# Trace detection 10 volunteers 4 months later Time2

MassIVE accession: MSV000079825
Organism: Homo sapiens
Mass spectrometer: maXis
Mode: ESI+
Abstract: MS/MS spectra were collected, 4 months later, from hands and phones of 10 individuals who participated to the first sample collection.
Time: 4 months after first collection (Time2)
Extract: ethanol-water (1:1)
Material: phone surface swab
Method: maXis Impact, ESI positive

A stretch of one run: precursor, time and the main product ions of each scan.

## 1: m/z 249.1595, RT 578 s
244.565 (0.108); 249.160 (1.000)

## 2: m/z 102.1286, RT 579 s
102.048 (0.178); 102.094 (0.194); 102.129 (1.000); 102.148 (0.186); 102.182 (0.055)

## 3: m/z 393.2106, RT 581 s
80.946 (0.102); 95.082 (0.134); 107.086 (0.111); 129.989 (0.143); 158.963 (0.150); 173.139 (0.063); 226.949 (0.111); 226.991 (0.091); 229.875 (0.118); 265.970 (0.079); 348.318 (0.147); 353.264 (0.066); 389.427 (0.082); 393.213 (1.000)

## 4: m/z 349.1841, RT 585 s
93.068 (0.037); 163.152 (0.033); 219.214 (0.044); 224.192 (0.040); 253.731 (0.014); 271.135 (0.022); 279.260 (0.044); 282.780 (0.026); 283.138 (0.029); 333.309 (0.078); 349.184 (1.000)

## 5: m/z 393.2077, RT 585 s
129.982 (0.117); 158.962 (0.089); 226.946 (0.112); 265.145 (0.075); 265.966 (0.121); 309.105 (0.079); 347.048 (0.128); 350.281 (0.096); 365.312 (0.065); 377.315 (0.130); 391.159 (0.105); 391.199 (0.100); 391.419 (0.065); 393.212 (1.000)

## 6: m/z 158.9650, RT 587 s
90.977 (1.000); 149.137 (0.038); 158.966 (0.147)

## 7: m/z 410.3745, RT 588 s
103.051 (0.186); 205.199 (0.182); 212.205 (0.200); 216.922 (0.236); 224.192 (0.196); 252.228 (0.182); 255.217 (0.189); 278.237 (0.204); 315.301 (0.204); 338.351 (0.182); 348.323 (0.275); 376.316 (0.521); 377.323 (0.268); 410.373 (1.000)

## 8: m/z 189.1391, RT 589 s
134.103 (0.061); 145.953 (0.155); 147.932 (0.088); 149.127 (0.120); 150.128 (0.123); 165.948 (0.101); 189.138 (1.000)

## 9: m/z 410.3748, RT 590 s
128.103 (0.117); 158.965 (0.111); 164.135 (0.124); 198.188 (0.184); 208.212 (0.117); 333.306 (0.184); 338.341 (0.239); 339.345 (0.197); 348.326 (0.171); 350.352 (0.235); 376.317 (0.288); 377.315 (0.132); 393.359 (0.150); 410.376 (1.000)

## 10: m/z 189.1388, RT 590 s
80.948 (0.286); 107.967 (0.179); 108.925 (0.161); 147.932 (0.179); 149.120 (0.183); 189.138 (1.000)

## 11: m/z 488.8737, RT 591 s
90.974 (0.250); 158.965 (0.296); 184.888 (0.273); 208.945 (0.236); 216.922 (0.569); 217.080 (0.310); 226.950 (1.000); 269.056 (0.259); 352.896 (0.421); 354.895 (0.361); 368.904 (0.231); 420.883 (0.287); 422.350 (0.222); 482.041 (0.213)

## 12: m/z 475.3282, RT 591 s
185.156 (0.090); 200.962 (0.075); 270.933 (0.080); 270.972 (0.117); 360.320 (0.086); 407.327 (0.077); 433.324 (0.122); 435.303 (0.090); 457.307 (0.112); 459.817 (0.112); 472.095 (0.079); 473.336 (0.230); 473.402 (0.084); 475.327 (1.000)

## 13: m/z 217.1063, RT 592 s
80.947 (0.209); 82.944 (0.185); 90.977 (0.112); 158.967 (0.083); 217.108 (1.000)

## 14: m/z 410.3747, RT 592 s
109.101 (0.122); 123.116 (0.266); 161.134 (0.133); 170.158 (0.141); 173.078 (0.143); 189.166 (0.221); 276.097 (0.124); 276.242 (0.154); 348.324 (0.276); 348.351 (0.139); 371.159 (0.122); 376.324 (0.521); 377.322 (0.259); 410.376 (1.000)

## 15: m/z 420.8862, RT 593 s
90.980 (0.486); 145.963 (0.251); 158.963 (1.000); 163.946 (0.280); 216.921 (0.428); 218.915 (0.440); 240.915 (0.234); 285.904 (0.297); 315.304 (0.246); 348.317 (0.526); 350.334 (0.446); 352.901 (0.326); 354.884 (0.234); 376.311 (0.263)

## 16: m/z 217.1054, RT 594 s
80.949 (0.143); 82.946 (0.066); 90.977 (0.039); 158.964 (0.071); 215.190 (0.048); 217.104 (1.000)

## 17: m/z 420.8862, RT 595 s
82.944 (0.413); 90.983 (0.421); 151.134 (0.468); 158.965 (1.000); 216.925 (0.667); 218.916 (0.373); 226.951 (0.659); 228.955 (0.381); 252.079 (0.468); 284.905 (0.349); 325.159 (0.548); 350.339 (0.468); 354.094 (0.484); 394.366 (0.452)

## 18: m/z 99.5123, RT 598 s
79.017 (0.605); 88.004 (0.242); 88.024 (0.977); 89.003 (0.277); 89.021 (0.246); 91.004 (0.504); 91.027 (0.230); 97.010 (1.000); 97.028 (0.574); 97.985 (0.125); 98.006 (0.473)

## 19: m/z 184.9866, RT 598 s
116.970 (0.644); 117.979 (0.839); 125.985 (0.571); 126.966 (0.774); 127.975 (0.621); 141.984 (0.303); 143.961 (0.954); 143.997 (1.000); 145.953 (0.421); 161.971 (0.900); 162.010 (0.395); 163.966 (0.418); 167.008 (0.330); 179.980 (0.537)

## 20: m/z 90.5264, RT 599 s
79.001 (0.171); 79.017 (0.968); 82.022 (0.029); 88.007 (0.166); 88.023 (1.000); 89.007 (0.154); 89.024 (0.112)

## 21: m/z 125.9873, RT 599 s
83.053 (0.101); 84.960 (1.000); 86.115 (0.031); 98.961 (0.069); 102.970 (0.064); 102.990 (0.071); 106.991 (0.078); 108.960 (0.081); 115.027 (0.094); 115.971 (0.101); 125.986 (0.071)

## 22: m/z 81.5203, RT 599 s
79.019 (1.000); 79.078 (0.053); 79.518 (0.182)

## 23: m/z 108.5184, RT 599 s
74.997 (1.000); 79.002 (0.333); 87.003 (0.654); 89.007 (0.543); 89.893 (0.222); 95.031 (0.284); 97.991 (0.519); 98.012 (0.704)

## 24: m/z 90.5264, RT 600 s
77.091 (0.028); 79.018 (0.813); 80.015 (0.096); 82.022 (0.092); 86.102 (0.063); 87.005 (0.171); 88.003 (0.093); 88.023 (1.000); 88.066 (0.022); 88.920 (0.111); 89.003 (0.028)

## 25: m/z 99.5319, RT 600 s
74.939 (0.093); 78.995 (0.192); 79.018 (0.461); 80.940 (0.204); 87.004 (0.186); 88.004 (0.384); 88.024 (0.576); 89.008 (0.204); 89.095 (0.074); 91.010 (0.177); 96.009 (0.198); 97.009 (1.000); 97.952 (0.177); 98.013 (0.177)

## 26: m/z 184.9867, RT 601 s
98.970 (0.326); 99.969 (0.263); 117.981 (0.350); 125.988 (0.380); 141.956 (0.284); 142.962 (0.284); 143.958 (1.000); 143.992 (0.234); 145.929 (0.260); 153.961 (0.231); 159.972 (0.270); 160.985 (0.317); 161.970 (0.712); 162.002 (0.293)

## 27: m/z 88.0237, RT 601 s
77.018 (0.453); 86.008 (1.000); 88.021 (0.649)
